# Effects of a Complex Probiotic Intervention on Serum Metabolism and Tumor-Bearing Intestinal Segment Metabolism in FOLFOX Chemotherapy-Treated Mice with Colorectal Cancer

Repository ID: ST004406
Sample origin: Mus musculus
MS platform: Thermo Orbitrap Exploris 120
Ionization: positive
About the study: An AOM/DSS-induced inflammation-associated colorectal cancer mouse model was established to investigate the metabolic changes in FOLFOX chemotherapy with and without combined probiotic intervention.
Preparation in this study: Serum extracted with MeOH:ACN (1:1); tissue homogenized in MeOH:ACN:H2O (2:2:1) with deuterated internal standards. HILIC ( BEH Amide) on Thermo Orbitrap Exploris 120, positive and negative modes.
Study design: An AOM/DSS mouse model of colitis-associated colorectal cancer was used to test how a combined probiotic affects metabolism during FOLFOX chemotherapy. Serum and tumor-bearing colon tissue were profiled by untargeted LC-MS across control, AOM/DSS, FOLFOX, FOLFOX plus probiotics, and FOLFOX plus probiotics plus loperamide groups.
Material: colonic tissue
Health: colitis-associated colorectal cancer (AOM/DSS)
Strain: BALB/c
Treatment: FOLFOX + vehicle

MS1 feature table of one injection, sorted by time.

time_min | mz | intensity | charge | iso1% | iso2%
2.21 | 357.151 | 8.1e5 | 1 | 13 | -
2.21 | 367.026 | 7.7e5 | - | - | -
2.21 | 351.052 | 6.4e5 | - | - | -
2.21 | 326.083 | 5.8e5 | 1 | 21 | 16
2.21 | 512.174 | 4.0e5 | - | - | -
2.21 | 120.080 | 3.6e5 | - | - | -
2.21 | 342.061 | 3.5e5 | - | - | -
2.21 | 348.066 | 3.2e5 | - | - | -
2.21 | 525.134 | 3.1e5 | - | - | -
2.21 | 452.005 | 2.6e5 | - | - | -
2.21 | 329.058 | 2.5e5 | - | - | -
2.21 | 345.036 | 2.2e5 | - | - | -
2.21 | 302.145 | 1.9e5 | - | - | -
2.21 | 467.979 | 1.6e5 | - | - | -
2.21 | 361.118 | 1.3e5 | - | - | -
2.21 | 427.037 | 1.3e5 | - | - | -
2.21 | 346.146 | 1.2e5 | - | - | -
2.21 | 386.062 | 1.2e5 | - | - | -
2.21 | 436.030 | 1.1e5 | - | - | -
2.21 | 239.175 | 1.1e5 | - | - | -
2.21 | 305.098 | 1.1e5 | - | - | -
2.21 | 411.060 | 9.0e4 | - | - | -
2.21 | 157.133 | 8.6e4 | - | - | -
2.21 | 348.078 | 8.5e4 | - | - | -
2.22 | 144.065 | 1.6e5 | - | - | -
2.22 | 156.132 | 9.2e4 | - | - | -
2.23 | 263.139 | 8.4e5 | 1 | 15 | -
2.23 | 328.212 | 1.5e5 | - | - | -
2.24 | 205.982 | 1.8e5 | - | - | -
2.24 | 258.170 | 1.8e5 | - | - | -
2.24 | 344.243 | 1.2e5 | - | - | -
2.26 | 128.107 | 3.9e5 | - | - | -
2.26 | 190.008 | 1.4e5 | - | - | -
2.26 | 221.095 | 1.3e5 | - | - | -
2.27 | 165.065 | 8.9e5 | 1 | 8 | -
2.27 | 164.082 | 1.7e5 | - | - | -
2.27 | 139.061 | 9.5e4 | - | - | -
2.28 | 155.129 | 1.1e6 | - | - | -
2.28 | 174.112 | 1.0e5 | - | - | -
2.28 | 156.102 | 9.4e4 | - | - | -
2.29 | 258.108 | 6.0e5 | 1 | 11 | -
2.29 | 126.066 | 2.5e5 | - | - | -
2.29 | 196.094 | 8.9e4 | - | - | -
2.31 | 88.087 | 9.0e5 | - | - | -
2.31 | 204.086 | 3.2e5 | - | - | -
2.31 | 251.106 | 2.5e5 | - | - | -
2.31 | 222.097 | 1.8e5 | - | - | -
2.31 | 360.166 | 1.4e5 | - | - | -
2.31 | 336.203 | 1.1e5 | - | - | -
2.31 | 186.076 | 8.6e4 | - | - | -
2.32 | 112.062 | 6.8e5 | - | - | -
2.32 | 78.956 | 1.6e5 | - | - | -
2.32 | 139.098 | 1.0e5 | - | - | -
2.32 | 126.055 | 9.3e4 | - | - | -
2.32 | 146.117 | 9.1e4 | - | - | -
2.33 | 260.053 | 4.1e5 | - | - | -
2.33 | 332.243 | 3.7e5 | - | - | -
2.33 | 323.039 | 1.6e5 | - | - | -
2.33 | 304.087 | 1.3e5 | - | - | -
2.33 | 75.055 | 1.2e5 | - | - | -
2.34 | 244.079 | 1.1e6 | 1 | 9 | -
2.34 | 200.082 | 8.3e5 | 1 | 12 | -
2.34 | 233.149 | 4.3e5 | - | - | -
2.34 | 268.152 | 3.8e5 | - | - | -
2.34 | 284.126 | 1.7e5 | - | - | -
2.34 | 184.073 | 1.4e5 | - | - | -
2.34 | 177.079 | 1.2e5 | - | - | -
2.34 | 131.060 | 1.1e5 | - | - | -
2.34 | 320.065 | 1.1e5 | - | - | -
2.34 | 132.044 | 1.0e5 | - | - | -
2.34 | 162.112 | 9.8e4 | - | - | -
2.34 | 177.089 | 9.6e4 | - | - | -
2.35 | 217.166 | 5.0e5 | - | - | -
2.35 | 174.066 | 4.9e5 | - | - | -
2.35 | 638.330 | 4.6e5 | - | - | -
2.35 | 288.070 | 2.8e5 | - | - | -
2.35 | 643.286 | 2.8e5 | - | - | -
2.35 | 364.129 | 2.7e5 | 1 | 30 | -
2.35 | 401.287 | 2.5e5 | - | - | -
2.35 | 211.039 | 2.1e5 | - | - | -
2.35 | 187.096 | 1.8e5 | - | - | -
2.35 | 85.028 | 1.8e5 | - | - | -
2.35 | 216.077 | 1.6e5 | - | - | -
2.35 | 308.197 | 1.5e5 | - | - | -
2.35 | 345.030 | 1.2e5 | - | - | -
2.35 | 85.030 | 1.2e5 | - | - | -
2.35 | 302.084 | 1.1e5 | - | - | -
2.35 | 160.053 | 1.0e5 | - | - | -
2.35 | 192.003 | 9.0e4 | - | - | -
2.35 | 259.069 | 8.1e4 | - | - | -
2.35 | 315.109 | 8.0e4 | - | - | -
2.36 | 318.227 | 1.0e6 | - | - | -
2.36 | 326.146 | 8.8e5 | 1 | 17 | -
2.36 | 122.081 | 8.8e5 | - | - | -
2.36 | 99.092 | 8.8e5 | 1 | 5 | -
2.36 | 248.103 | 5.8e5 | 1 | 12 | -
2.36 | 151.086 | 3.8e5 | - | - | -
2.36 | 263.175 | 3.1e5 | 1 | 14 | -
2.36 | 224.113 | 3.0e5 | - | - | -
2.36 | 158.154 | 2.3e5 | - | - | -
2.36 | 203.021 | 2.1e5 | - | - | -
2.36 | 260.075 | 1.9e5 | - | - | -
2.36 | 141.138 | 1.9e5 | - | - | -
2.36 | 280.102 | 1.8e5 | - | - | -
2.36 | 123.091 | 1.3e5 | - | - | -
2.36 | 188.082 | 1.2e5 | - | - | -
2.36 | 276.049 | 1.2e5 | - | - | -
2.36 | 219.076 | 7.8e4 | - | - | -
2.38 | 97.076 | 6.3e5 | - | - | -
2.38 | 238.093 | 3.8e5 | - | - | -
2.38 | 204.123 | 1.4e5 | - | - | -
2.38 | 133.043 | 1.2e5 | - | - | -
2.38 | 84.064 | 1.2e5 | - | - | -
2.38 | 130.061 | 9.6e4 | - | - | -
2.39 | 175.086 | 1.1e6 | 1 | 12 | -
2.39 | 192.113 | 9.8e5 | 1 | 13 | -
2.39 | 172.063 | 8.0e5 | - | - | -
2.39 | 191.094 | 6.9e5 | - | - | -
2.39 | 140.118 | 6.5e5 | 1 | 8 | -
2.39 | 256.140 | 6.0e5 | 1 | 10 | -
2.39 | 155.060 | 3.3e5 | - | - | -
2.39 | 351.185 | 2.6e5 | - | - | -
2.39 | 114.091 | 2.3e5 | - | - | -
2.39 | 156.068 | 1.6e5 | - | - | -
2.39 | 172.087 | 1.4e5 | - | - | -
2.39 | 160.901 | 1.3e5 | - | - | -
2.39 | 146.980 | 9.7e4 | - | - | -
2.40 | 144.113 | 1.3e5 | - | - | -
2.40 | 98.071 | 1.3e5 | - | - | -
2.40 | 227.070 | 1.2e5 | - | - | -
2.41 | 112.087 | 5.8e5 | - | - | -
2.41 | 70.065 | 5.7e5 | - | - | -
2.41 | 526.314 | 4.0e5 | - | - | -
2.41 | 217.108 | 1.1e5 | - | - | -
2.41 | 347.150 | 1.1e5 | - | - | -
2.42 | 189.123 | 1.0e6 | - | - | -
2.42 | 302.218 | 2.2e5 | - | - | -
2.42 | 73.076 | 1.2e5 | - | - | -
2.42 | 224.979 | 9.8e4 | - | - | -
2.42 | 173.139 | 9.6e4 | - | - | -
2.43 | 247.004 | 2.2e5 | - | - | -
2.43 | 144.982 | 1.6e5 | - | - | -
2.43 | 94.929 | 1.3e5 | - | - | -
2.43 | 165.001 | 1.3e5 | - | - | -
2.43 | 223.041 | 1.0e5 | - | - | -
2.43 | 169.026 | 9.1e4 | - | - | -
2.44 | 130.050 | 3.1e5 | - | - | -
2.44 | 141.113 | 1.6e5 | - | - | -
2.44 | 300.181 | 1.6e5 | - | - | -
2.44 | 116.107 | 1.5e5 | - | - | -
2.44 | 118.122 | 1.5e5 | - | - | -
2.44 | 278.954 | 1.2e5 | - | - | -
2.44 | 240.003 | 1.0e5 | - | - | -
2.44 | 198.044 | 8.6e4 | - | - | -
2.44 | 197.992 | 8.6e4 | - | - | -
2.44 | 148.114 | 7.8e4 | - | - | -
2.46 | 170.081 | 1.2e6 | - | - | -
2.46 | 583.324 | 5.7e5 | - | - | -
2.46 | 104.992 | 4.3e5 | - | - | -
2.46 | 144.077 | 1.4e5 | - | - | -
2.46 | 148.060 | 8.0e4 | - | - | -
2.47 | 244.154 | 1.2e6 | 1 | 12 | -
2.47 | 90.091 | 1.1e6 | - | - | -
2.47 | 314.181 | 3.5e5 | - | - | -
2.47 | 359.265 | 1.1e5 | - | - | -
2.47 | 106.086 | 1.0e5 | - | - | -
2.48 | 248.077 | 8.8e5 | 1 | 14 | 13
2.48 | 152.070 | 6.2e5 | - | - | -
2.48 | 270.058 | 5.9e5 | 1 | 17 | -
2.48 | 203.139 | 5.9e5 | - | - | -
2.48 | 210.050 | 5.1e5 | - | - | -
2.48 | 286.035 | 3.4e5 | - | - | -
2.48 | 103.054 | 3.3e5 | - | - | -
2.48 | 226.024 | 3.1e5 | - | - | -
2.48 | 264.054 | 3.1e5 | - | - | -
2.48 | 369.112 | 3.1e5 | - | - | -
2.48 | 245.059 | 2.9e5 | - | - | -
2.48 | 289.010 | 2.6e5 | - | - | -
2.48 | 289.103 | 2.4e5 | - | - | -
2.48 | 273.033 | 2.2e5 | - | - | -
2.48 | 149.060 | 2.1e5 | - | - | -
2.48 | 304.984 | 1.6e5 | - | - | -
2.48 | 131.049 | 1.4e5 | - | - | -
2.48 | 251.051 | 1.4e5 | - | - | -
2.48 | 198.124 | 1.3e5 | - | - | -
2.48 | 368.036 | 1.3e5 | - | - | -
2.48 | 192.123 | 1.2e5 | - | - | -
2.48 | 264.097 | 1.2e5 | - | - | -
2.48 | 371.011 | 9.9e4 | - | - | -
2.48 | 223.093 | 9.3e4 | - | - | -
2.48 | 352.061 | 8.7e4 | - | - | -
2.48 | 394.161 | 8.5e4 | - | - | -
2.48 | 373.987 | 8.5e4 | - | - | -
2.49 | 89.107 | 8.8e5 | - | - | -
2.49 | 102.091 | 7.3e5 | - | - | -
2.49 | 244.000 | 4.2e5 | - | - | -
2.49 | 371.124 | 4.1e5 | - | - | -
2.49 | 156.149 | 3.5e5 | - | - | -
2.49 | 74.060 | 2.5e5 | - | - | -
2.49 | 225.207 | 2.1e5 | - | - | -
2.49 | 153.066 | 2.0e5 | - | - | -
2.49 | 156.113 | 1.7e5 | - | - | -
2.49 | 159.113 | 1.6e5 | - | - | -
2.49 | 391.059 | 1.3e5 | - | - | -
2.49 | 216.134 | 9.2e4 | - | - | -
2.49 | 251.103 | 8.9e4 | - | - | -
2.49 | 389.962 | 7.9e4 | - | - | -
2.50 | 228.027 | 7.2e5 | 1 | 13 | -
2.50 | 206.045 | 4.9e5 | - | - | -
2.50 | 358.207 | 4.0e5 | - | - | -
2.50 | 206.068 | 3.5e5 | - | - | -
2.50 | 207.076 | 3.4e5 | - | - | -
2.50 | 170.129 | 3.0e5 | - | - | -
2.50 | 188.034 | 2.7e5 | - | - | -
2.50 | 160.063 | 1.8e5 | - | - | -
2.50 | 172.097 | 1.6e5 | - | - | -
2.50 | 92.070 | 1.2e5 | - | - | -
2.50 | 326.207 | 1.2e5 | - | - | -
2.50 | 114.055 | 1.1e5 | - | - | -
2.51 | 85.076 | 9.8e5 | - | - | -
2.51 | 219.134 | 6.8e5 | - | - | -
2.51 | 231.091 | 4.8e5 | - | - | -
2.51 | 253.128 | 2.8e5 | - | - | -
2.51 | 266.088 | 2.2e5 | - | - | -
2.51 | 260.054 | 2.1e5 | - | - | -
2.51 | 215.139 | 1.8e5 | - | - | -
2.51 | 168.093 | 1.3e5 | - | - | -
2.51 | 143.995 | 1.1e5 | - | - | -
2.51 | 442.085 | 1.0e5 | - | - | -
2.51 | 256.129 | 9.7e4 | - | - | -
2.51 | 252.207 | 9.5e4 | - | - | -
2.51 | 160.039 | 9.4e4 | - | - | -
2.51 | 128.070 | 8.1e4 | - | - | -
2.53 | 337.139 | 1.2e6 | 1 | 19 | -
2.53 | 255.119 | 8.9e5 | 1 | 23 | 19
2.53 | 294.145 | 8.4e5 | - | - | -
2.53 | 191.081 | 8.3e5 | 1 | 13 | -
2.53 | 223.108 | 7.0e5 | - | - | -
2.53 | 236.074 | 7.0e5 | - | - | -
2.53 | 214.092 | 6.4e5 | - | - | -
2.53 | 304.044 | 6.1e5 | - | - | -
2.53 | 198.974 | 6.1e5 | - | - | -
2.53 | 274.212 | 5.2e5 | - | - | -
2.53 | 187.048 | 4.9e5 | - | - | -
2.53 | 214.948 | 4.0e5 | - | - | -
2.53 | 176.066 | 3.9e5 | - | - | -
2.53 | 162.055 | 3.7e5 | - | - | -
2.53 | 173.081 | 3.6e5 | - | - | -
2.53 | 156.077 | 3.5e5 | - | - | -
2.53 | 103.123 | 3.3e5 | - | - | -
2.53 | 342.169 | 3.2e5 | - | - | -
2.53 | 254.136 | 3.2e5 | - | - | -
2.53 | 252.102 | 2.9e5 | - | - | -
2.53 | 247.140 | 2.9e5 | - | - | -
2.53 | 335.128 | 2.8e5 | - | - | -
2.53 | 345.187 | 2.7e5 | - | - | -
2.53 | 269.122 | 2.5e5 | - | - | -
2.53 | 293.079 | 2.5e5 | - | - | -
2.53 | 111.016 | 2.5e5 | - | - | -
2.53 | 230.070 | 2.4e5 | - | - | -
2.53 | 326.192 | 2.4e5 | - | - | -
2.53 | 285.095 | 2.4e5 | - | - | -
2.53 | 703.575 | 2.4e5 | - | - | -
2.53 | 258.093 | 2.3e5 | - | - | -
2.53 | 734.570 | 2.3e5 | 1 | 47 | -
2.53 | 150.006 | 2.3e5 | - | - | -
2.53 | 236.124 | 2.1e5 | - | - | -
2.53 | 277.101 | 2.1e5 | - | - | -
2.53 | 270.109 | 2.0e5 | - | - | -
2.53 | 296.053 | 2.0e5 | - | - | -
2.53 | 85.028 | 1.9e5 | - | - | -
2.53 | 248.043 | 1.9e5 | - | - | -
2.53 | 174.055 | 1.8e5 | - | - | -
2.53 | 85.030 | 1.8e5 | - | - | -
2.53 | 173.128 | 1.6e5 | - | - | -
2.53 | 420.090 | 1.6e5 | - | - | -
2.53 | 298.097 | 1.6e5 | - | - | -
2.53 | 280.075 | 1.5e5 | - | - | -
2.53 | 760.584 | 1.5e5 | - | - | -
2.53 | 239.048 | 1.5e5 | - | - | -
2.53 | 286.089 | 1.4e5 | - | - | -
2.53 | 302.064 | 1.4e5 | - | - | -
2.53 | 360.177 | 1.3e5 | - | - | -
2.53 | 288.253 | 1.3e5 | - | - | -
2.53 | 272.099 | 1.3e5 | - | - | -
2.53 | 145.133 | 1.3e5 | - | - | -
2.53 | 408.100 | 1.2e5 | - | - | -
2.53 | 200.176 | 1.2e5 | - | - | -
2.53 | 211.071 | 1.2e5 | - | - | -
2.53 | 226.180 | 1.1e5 | - | - | -
2.53 | 758.569 | 1.1e5 | - | - | -
2.53 | 192.040 | 1.1e5 | - | - | -
2.53 | 305.028 | 1.1e5 | - | - | -
2.53 | 158.092 | 1.1e5 | - | - | -
2.53 | 404.116 | 1.1e5 | - | - | -
2.53 | 318.076 | 1.0e5 | - | - | -
2.53 | 227.103 | 1.0e5 | - | - | -
2.53 | 375.098 | 9.7e4 | - | - | -
2.53 | 229.129 | 9.3e4 | - | - | -
2.53 | 198.160 | 8.6e4 | - | - | -
2.53 | 216.090 | 8.3e4 | - | - | -
2.53 | 392.125 | 8.1e4 | - | - | -
2.53 | 359.124 | 8.1e4 | - | - | -
2.54 | 146.165 | 1.3e6 | 1 | 8 | -
2.54 | 74.071 | 1.2e6 | - | - | -
2.54 | 188.175 | 1.1e6 | 1 | 10 | -
2.54 | 125.107 | 8.3e5 | - | - | -
2.54 | 241.093 | 4.9e5 | - | - | -
2.54 | 320.127 | 4.3e5 | - | - | -
2.54 | 192.065 | 4.1e5 | - | - | -
2.54 | 227.042 | 4.1e5 | - | - | -
2.54 | 279.049 | 3.7e5 | - | - | -
2.54 | 263.075 | 3.1e5 | - | - | -
2.54 | 100.076 | 2.9e5 | - | - | -
2.54 | 290.196 | 2.8e5 | - | - | -
2.54 | 160.097 | 2.6e5 | - | - | -
2.54 | 134.032 | 2.6e5 | - | - | -
2.54 | 203.150 | 2.2e5 | - | - | -
2.54 | 115.086 | 2.1e5 | - | - | -
2.54 | 373.256 | 1.9e5 | - | - | -
2.54 | 223.083 | 1.5e5 | - | - | -
2.54 | 225.123 | 1.5e5 | - | - | -
2.54 | 243.016 | 1.3e5 | - | - | -
2.54 | 228.196 | 1.1e5 | - | - | -
2.54 | 129.138 | 1.1e5 | - | - | -
2.54 | 183.076 | 9.6e4 | - | - | -
2.54 | 197.140 | 8.7e4 | - | - | -
2.54 | 157.097 | 8.2e4 | - | - | -
2.54 | 311.076 | 7.8e4 | - | - | -
2.55 | 202.107 | 8.6e5 | - | - | -
2.55 | 84.081 | 8.4e5 | - | - | -
2.55 | 127.123 | 7.6e5 | - | - | -
2.55 | 229.154 | 6.6e5 | - | - | -
2.55 | 259.103 | 5.2e5 | - | - | -
2.55 | 184.097 | 3.6e5 | - | - | -
2.55 | 297.060 | 1.6e5 | - | - | -
2.55 | 117.102 | 1.5e5 | - | - | -
2.55 | 154.134 | 1.3e5 | - | - | -
2.55 | 311.207 | 1.1e5 | - | - | -
2.55 | 138.041 | 1.1e5 | - | - | -
2.55 | 268.026 | 8.4e4 | - | - | -
2.56 | 299.091 | 3.7e5 | - | - | -
2.56 | 373.182 | 3.2e5 | - | - | -
2.56 | 264.082 | 2.3e5 | - | - | -
2.57 | 247.176 | 1.2e6 | - | - | -
2.57 | 117.048 | 1.1e6 | - | - | -
2.57 | 191.150 | 9.3e5 | - | - | -
2.57 | 302.111 | 6.1e5 | - | - | -
2.57 | 283.114 | 3.3e5 | - | - | -
2.57 | 318.086 | 3.2e5 | - | - | -
2.57 | 324.091 | 2.2e5 | - | - | -
2.57 | 340.067 | 2.0e5 | - | - | -
2.57 | 334.052 | 1.4e5 | - | - | -
2.57 | 167.055 | 1.1e5 | - | - | -
2.57 | 337.027 | 1.1e5 | - | - | -
2.57 | 322.990 | 8.5e4 | - | - | -
2.58 | 241.103 | 4.2e5 | - | - | -
2.58 | 202.074 | 2.1e5 | - | - | -
2.58 | 244.202 | 1.9e5 | - | - | -
2.58 | 282.080 | 1.8e5 | - | - | -
2.58 | 278.954 | 1.3e5 | - | - | -
2.59 | 230.242 | 8.0e5 | - | - | -
2.59 | 222.183 | 3.7e5 | - | - | -
2.59 | 218.087 | 1.5e5 | - | - | -
2.62 | 206.077 | 3.0e5 | - | - | -
2.63 | 243.183 | 4.6e5 | - | - | -
2.63 | 243.984 | 3.7e5 | - | - | -
2.63 | 307.122 | 2.6e5 | - | - | -
2.63 | 460.045 | 1.8e5 | - | - | -
2.63 | 230.070 | 1.2e5 | - | - | -
2.63 | 257.116 | 1.0e5 | - | - | -
2.64 | 411.050 | 1.3e6 | 1 | 9 | -
2.64 | 394.115 | 1.3e6 | 1 | 14 | -
2.64 | 427.023 | 1.2e6 | 1 | 11 | 6
2.64 | 221.018 | 1.1e6 | - | - | -
2.64 | 255.119 | 6.3e5 | - | - | -
2.64 | 378.137 | 5.9e5 | - | - | -
2.64 | 347.997 | 3.4e5 | - | - | -
2.64 | 610.053 | 3.0e5 | - | - | -
2.64 | 228.010 | 2.9e5 | - | - | -
2.64 | 576.107 | 2.7e5 | - | - | -
2.64 | 442.997 | 2.7e5 | - | - | -
2.64 | 243.000 | 2.4e5 | - | - | -
2.64 | 166.036 | 2.2e5 | - | - | -
2.64 | 416.095 | 2.0e5 | - | - | -
2.64 | 397.132 | 1.9e5 | - | - | -
2.64 | 309.053 | 1.9e5 | - | - | -
2.64 | 449.005 | 1.7e5 | - | - | -
2.64 | 259.958 | 1.7e5 | - | - | -
2.64 | 184.059 | 1.6e5 | - | - | -
2.64 | 353.087 | 1.6e5 | - | - | -
2.64 | 325.031 | 1.5e5 | - | - | -
2.64 | 528.143 | 1.5e5 | - | - | -
2.64 | 476.019 | 1.4e5 | - | - | -
2.64 | 527.966 | 1.2e5 | - | - | -
2.64 | 347.056 | 1.1e5 | - | - | -
2.64 | 103.618 | 1.0e5 | - | - | -
2.64 | 329.045 | 9.5e4 | - | - | -
2.64 | 291.070 | 8.5e4 | - | - | -
2.64 | 141.041 | 8.4e4 | - | - | -
